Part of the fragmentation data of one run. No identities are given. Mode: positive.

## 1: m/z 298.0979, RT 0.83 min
[89.956 [12.7]; 136.061 [100.0]; 175.117 [7.0]; 183.984 [9.3]; 246.929 [11.4]; 249.965 [12.4]; 263.134 [8.4]; 298.100 [10.1]]

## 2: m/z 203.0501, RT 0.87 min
[84.959 [3.7]; 97.994 [14.5]; 101.952 [8.9]; 155.079 [18.2]; 177.980 [11.7]; 180.014 [6.8]; 186.020 [13.9]; 203.052 [100.0]]

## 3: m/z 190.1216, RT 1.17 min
[134.066 [85.5]; 149.943 [58.0]; 162.953 [100.0]]

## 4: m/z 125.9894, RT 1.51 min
[84.959 [100.0]; 102.986 [18.2]; 109.065 [15.3]; 120.866 [11.2]]

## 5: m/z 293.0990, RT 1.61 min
[101.057 [13.3]; 267.984 [24.5]; 293.099 [100.0]]

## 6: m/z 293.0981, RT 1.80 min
[212.907 [3.3]; 261.145 [10.2]; 277.252 [7.9]; 293.099 [100.0]]

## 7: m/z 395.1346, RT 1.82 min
[233.114 [4.3]; 356.403 [25.1]; 395.133 [100.0]]

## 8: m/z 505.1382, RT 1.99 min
[343.073 [22.0]; 358.086 [11.9]; 376.092 [22.5]; 473.113 [14.1]; 497.230 [14.3]; 505.139 [100.0]]

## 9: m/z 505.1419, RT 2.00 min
[278.007 [8.0]; 376.093 [25.8]; 380.226 [2.1]; 459.160 [6.9]; 505.142 [100.0]]

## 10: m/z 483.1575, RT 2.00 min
[142.063 [23.1]; 148.075 [15.7]; 188.102 [23.9]; 196.995 [5.1]; 216.063 [12.9]; 321.102 [100.0]; 323.039 [8.2]; 331.100 [23.9]; 363.118 [54.9]]

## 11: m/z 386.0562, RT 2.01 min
[183.038 [20.5]; 206.017 [17.6]; 247.069 [16.3]; 265.072 [15.5]; 283.085 [31.4]; 301.101 [18.4]; 363.042 [100.0]; 363.292 [4.2]; 364.081 [6.7]; 381.053 [40.6]]

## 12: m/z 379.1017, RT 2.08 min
[151.073 [12.3]; 214.066 [14.5]; 217.038 [3.6]; 217.114 [3.3]; 379.104 [100.0]]

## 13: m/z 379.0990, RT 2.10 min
[185.042 [14.2]; 295.162 [5.7]; 338.041 [2.1]; 379.102 [100.0]]

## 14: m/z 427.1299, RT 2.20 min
[163.064 [5.8]; 223.063 [53.6]; 247.060 [15.0]; 366.836 [5.6]; 367.100 [30.7]; 367.232 [6.3]; 367.823 [4.8]; 389.857 [3.6]; 427.136 [100.0]]

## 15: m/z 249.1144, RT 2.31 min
[193.293 [29.7]; 213.110 [100.0]]

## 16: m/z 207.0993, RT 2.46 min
[96.937 [9.1]; 97.993 [11.7]; 207.098 [100.0]]

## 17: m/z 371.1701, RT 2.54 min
[119.096 [70.0]; 209.145 [100.0]; 219.007 [86.7]]

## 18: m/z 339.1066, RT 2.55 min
[81.031 [5.0]; 91.055 [100.0]; 126.045 [10.2]; 145.066 [8.5]; 189.044 [9.1]; 199.024 [8.0]; 226.068 [6.2]; 229.040 [10.7]; 321.092 [5.2]; 327.082 [6.3]; 339.102 [10.1]]

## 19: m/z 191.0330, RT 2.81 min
[131.929 [9.7]; 149.936 [10.7]; 167.961 [31.0]; 167.972 [31.2]; 185.075 [12.7]; 185.960 [7.6]; 191.034 [100.0]]

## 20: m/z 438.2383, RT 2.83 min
[119.054 [12.3]; 147.044 [45.6]; 204.098 [9.2]; 218.114 [10.0]; 275.171 [6.5]; 292.202 [51.5]; 405.960 [15.0]; 420.309 [8.8]; 421.218 [21.5]; 422.214 [14.0]; 438.234 [100.0]]

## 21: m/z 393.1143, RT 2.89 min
[261.125 [13.1]; 277.213 [7.5]; 308.092 [17.2]; 349.118 [35.5]; 368.342 [7.5]; 371.960 [9.5]; 393.119 [100.0]]

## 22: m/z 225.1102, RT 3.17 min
[90.049 [18.8]; 99.048 [11.4]; 109.026 [9.0]; 121.060 [12.5]; 123.041 [10.1]; 136.047 [29.2]; 141.098 [15.6]; 147.041 [16.2]; 151.075 [27.1]; 153.063 [18.8]; 153.085 [12.2]; 154.061 [16.2]; 164.079 [10.3]; 165.087 [29.7]; 166.060 [38.2]; 166.097 [16.2]; 167.071 [51.2]; 174.074 [10.9]; 181.086 [100.0]; 182.096 [5.3]; 183.081 [12.2]; 194.093 [51.2]; 195.103 [13.0]; 197.118 [9.8]; 207.103 [10.6]; 210.086 [51.2]; 225.113 [96.5]]

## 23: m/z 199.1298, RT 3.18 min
[84.956 [9.4]; 111.117 [18.2]; 174.977 [2.0]; 175.970 [10.1]; 199.131 [100.0]]

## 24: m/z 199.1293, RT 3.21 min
[145.989 [6.2]; 146.018 [3.3]; 181.120 [10.7]; 199.128 [100.0]]

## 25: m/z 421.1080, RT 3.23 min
[294.057 [24.2]; 299.161 [93.5]; 321.016 [50.0]; 377.123 [100.0]; 377.335 [30.6]; 398.222 [58.1]; 398.865 [85.5]]

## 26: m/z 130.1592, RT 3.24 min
[85.036 [7.4]; 113.969 [14.4]; 130.157 [100.0]]

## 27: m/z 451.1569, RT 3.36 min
[371.197 [4.8]; 407.157 [18.6]; 451.153 [100.0]]

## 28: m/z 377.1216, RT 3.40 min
[169.061 [11.1]; 170.076 [13.6]; 188.045 [10.5]; 189.093 [12.3]; 197.059 [7.1]; 201.093 [28.5]; 211.046 [8.8]; 212.084 [12.1]; 217.122 [8.8]; 227.111 [13.0]; 230.091 [9.2]; 231.097 [16.5]; 232.071 [20.1]; 245.113 [7.9]; 255.098 [38.9]; 256.115 [5.4]; 273.110 [100.0]; 291.119 [8.8]]

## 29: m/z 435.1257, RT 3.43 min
[293.934 [23.8]; 297.187 [8.2]; 323.239 [24.5]; 391.137 [21.4]; 394.087 [12.6]; 399.060 [14.6]; 432.446 [5.4]; 435.131 [100.0]]

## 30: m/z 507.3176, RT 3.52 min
[95.090 [29.1]; 127.038 [28.6]; 183.023 [30.6]; 187.155 [23.5]; 253.216 [19.9]; 271.238 [26.5]; 289.057 [20.9]; 289.233 [29.6]; 291.235 [19.9]; 325.205 [28.1]; 327.248 [16.8]; 345.266 [40.8]; 369.003 [25.5]; 435.271 [23.0]; 471.304 [11.7]; 507.314 [100.0]]

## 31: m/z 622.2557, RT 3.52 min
[188.954 [31.5]; 241.944 [19.9]; 247.955 [57.6]; 254.927 [43.2]; 274.940 [34.3]; 309.958 [18.5]; 310.950 [23.3]; 351.966 [26.0]; 395.957 [14.4]; 399.975 [26.0]; 413.999 [33.6]; 540.006 [61.7]; 558.014 [100.0]; 622.259 [82.2]]

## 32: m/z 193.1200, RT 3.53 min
[90.953 [7.1]; 135.134 [1.7]; 160.015 [9.2]; 163.043 [30.3]; 170.037 [4.6]; 175.046 [6.3]; 193.119 [100.0]]

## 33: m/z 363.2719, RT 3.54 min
[148.056 [29.2]; 183.133 [28.2]; 327.254 [100.0]; 345.262 [16.9]]

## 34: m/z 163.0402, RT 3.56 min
[96.908 [13.1]; 101.065 [14.3]; 107.048 [12.9]; 117.031 [11.6]; 129.846 [10.2]; 135.041 [17.2]; 145.026 [12.5]; 158.019 [5.8]; 163.040 [100.0]]

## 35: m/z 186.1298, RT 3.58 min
[99.058 [11.6]; 109.099 [9.6]; 116.975 [10.1]; 127.088 [10.9]; 154.029 [5.0]; 162.808 [8.5]; 163.114 [100.0]; 163.176 [8.3]; 181.125 [16.4]]

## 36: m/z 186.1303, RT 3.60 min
[127.099 [29.7]; 145.104 [28.5]; 163.116 [100.0]; 186.133 [20.2]]

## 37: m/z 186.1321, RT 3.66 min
[99.064 [8.1]; 127.095 [17.2]; 145.106 [22.2]; 161.098 [10.3]; 163.114 [100.0]; 181.126 [14.3]; 186.132 [29.2]]

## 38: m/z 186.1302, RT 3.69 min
[83.084 [13.7]; 84.970 [9.6]; 93.035 [8.1]; 97.993 [12.9]; 117.080 [12.6]; 121.065 [7.9]; 127.095 [24.6]; 142.881 [10.2]; 145.107 [10.2]; 163.114 [100.0]; 163.176 [3.3]; 163.989 [13.9]; 181.123 [8.1]]

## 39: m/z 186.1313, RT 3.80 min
[97.989 [8.1]; 121.100 [5.0]; 127.093 [14.1]; 135.943 [5.7]; 145.109 [25.6]; 150.041 [8.5]; 163.113 [100.0]; 176.123 [3.4]; 181.119 [18.9]; 181.148 [10.3]; 186.132 [27.3]]

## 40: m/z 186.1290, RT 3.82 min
[79.022 [7.1]; 89.043 [15.1]; 107.052 [7.9]; 121.067 [6.9]; 127.090 [16.6]; 145.107 [7.2]; 163.114 [100.0]; 181.024 [5.0]; 181.120 [13.1]; 186.129 [37.5]]

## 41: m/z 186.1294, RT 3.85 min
[93.035 [8.3]; 109.105 [10.2]; 131.972 [9.8]; 145.105 [26.2]; 145.121 [15.4]; 163.115 [100.0]; 180.925 [7.7]; 181.126 [24.8]; 186.130 [18.1]]

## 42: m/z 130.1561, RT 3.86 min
[112.079 [4.3]; 130.159 [100.0]]

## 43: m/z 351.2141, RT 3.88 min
[134.450 [2.9]; 351.214 [100.0]]

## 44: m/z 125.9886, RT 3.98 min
[84.959 [100.0]; 102.972 [10.5]; 124.049 [20.1]]

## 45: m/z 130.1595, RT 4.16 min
[119.013 [5.4]; 130.157 [100.0]]

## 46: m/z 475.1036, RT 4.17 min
[151.046 [14.0]; 163.038 [100.0]; 164.033 [5.7]; 224.082 [7.0]; 263.073 [7.0]; 284.057 [10.0]; 295.050 [9.3]; 313.064 [12.3]; 325.076 [8.1]; 429.105 [7.6]]

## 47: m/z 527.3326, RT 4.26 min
[527.319 [100.0]; 527.383 [7.1]; 527.762 [10.3]]

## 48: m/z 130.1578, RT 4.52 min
[98.286 [4.2]; 107.384 [3.8]; 130.158 [100.0]]

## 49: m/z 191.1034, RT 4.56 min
[121.032 [15.5]; 131.065 [7.3]; 131.929 [10.5]; 150.933 [17.0]; 173.063 [12.9]; 191.103 [100.0]]

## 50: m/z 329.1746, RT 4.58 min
[103.065 [10.5]; 149.064 [9.4]; 157.071 [11.7]; 158.069 [10.9]; 175.072 [11.3]; 184.078 [11.9]; 185.091 [9.0]; 193.098 [12.5]; 195.078 [9.0]; 196.087 [15.9]; 200.077 [12.8]; 201.088 [9.8]; 203.105 [10.3]; 211.070 [12.8]; 215.108 [78.9]; 216.110 [10.5]; 223.108 [49.0]; 225.124 [34.3]; 243.160 [10.3]; 244.072 [9.4]; 259.099 [26.8]; 267.182 [14.4]; 273.185 [100.0]; 283.170 [67.1]; 285.191 [16.5]; 301.185 [79.9]; 302.189 [9.4]; 329.179 [88.1]]

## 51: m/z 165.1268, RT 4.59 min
[107.003 [15.0]; 123.078 [21.3]; 147.116 [12.0]; 165.130 [100.0]]

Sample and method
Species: Rosmarinus officinalis
Mass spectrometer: Maxis II qTOF
Material: flower
Setting: plant zone 4
Method: Maxis II qTOF
Title: Rosmarinus officinalis - Rosemary plant - 3D molecular cartography
